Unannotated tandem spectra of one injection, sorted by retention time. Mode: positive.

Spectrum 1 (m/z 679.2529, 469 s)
m/z,Rel. Int.
177.1180,3
195.0993,5
227.1215,4
337.0982,33
338.1103,13
365.1362,100
366.0811,4
366.1242,14
409.2503,3
676.4666,3
676.5054,4
677.3484,3
677.3952,3
677.4788,5

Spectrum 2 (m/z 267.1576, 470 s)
m/z,Rel. Int.
221.1292,22
249.1463,13
249.2103,18
250.1557,18
265.2431,16
267.1536,100

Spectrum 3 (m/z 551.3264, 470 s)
m/z,Rel. Int.
115.0807,9
126.0109,8
165.0293,9
265.2568,12
267.1164,16
307.1152,9
363.3037,9
395.1200,8
449.2563,9
451.2719,10
501.3497,9
548.3769,9
549.2733,13
549.3810,100

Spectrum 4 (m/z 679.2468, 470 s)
m/z,Rel. Int.
253.0940,4
259.1603,3
337.1059,46
338.0928,9
339.1189,5
359.9533,4
365.1365,100
366.1336,22
367.1554,4
373.1750,3
403.1744,4
589.3161,4
677.4182,7
677.4679,4

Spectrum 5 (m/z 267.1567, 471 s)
m/z,Rel. Int.
111.1164,71
185.1160,93
231.2136,60
249.1658,100
265.1718,66
265.2492,100

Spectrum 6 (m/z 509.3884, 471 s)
m/z,Rel. Int.
97.0669,17
97.1029,16
171.0987,16
208.1050,17
213.1168,17
215.1253,15
235.1292,15
274.9572,15
275.1923,16
506.3064,15
507.3080,23
507.3567,15
507.3643,22
509.3907,100

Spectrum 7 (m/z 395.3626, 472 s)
m/z,Rel. Int.
81.0751,77
111.0417,76
119.0866,71
123.1228,66
131.0811,86
133.0979,71
145.1009,77
213.1362,70
241.1938,87
255.2094,84
261.2500,100
352.3007,82
393.3046,100
393.3582,83

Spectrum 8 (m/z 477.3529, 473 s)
m/z,Rel. Int.
111.0802,12
175.1579,16
195.0918,43
196.1011,25
215.1678,20
263.2256,18
280.2614,15
334.2558,12
429.3185,16
461.3537,16
474.3365,28
475.1949,16
475.3367,44
477.3524,100

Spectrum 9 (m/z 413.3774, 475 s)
m/z,Rel. Int.
95.0803,12
105.0379,8
159.1151,9
163.1203,8
177.1245,10
201.1626,8
231.1550,9
273.2268,9
279.1983,10
395.3616,100
396.3707,19
411.3028,11
411.3355,14
411.3674,13

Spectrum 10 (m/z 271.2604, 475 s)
m/z,Rel. Int.
85.1048,23
95.0742,26
109.0929,19
111.0806,16
125.0866,21
149.0625,17
175.0745,21
231.1375,16
233.2054,21
271.2611,100

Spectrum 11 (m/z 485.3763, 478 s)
m/z,Rel. Int.
93.0707,14
116.1000,13
137.1381,12
171.0681,11
171.1034,18
183.1070,15
225.0193,15
228.1169,11
264.2300,11
409.3332,13
465.3829,11
466.4621,17
483.3613,14
485.3790,100

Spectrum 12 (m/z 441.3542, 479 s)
m/z,Rel. Int.
199.1537,19
201.0976,22
205.1021,14
233.0648,14
297.2798,18
313.2293,15
377.3520,15
383.3340,29
405.3133,17
421.3785,18
423.3172,20
425.3351,26
439.3317,16
441.3567,100

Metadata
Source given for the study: environmental samples
MS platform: maXis
Material: soil swab near human cadaver
Method: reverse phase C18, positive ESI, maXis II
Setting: temperate forest facility
Treatment: cadaver decomposition
Data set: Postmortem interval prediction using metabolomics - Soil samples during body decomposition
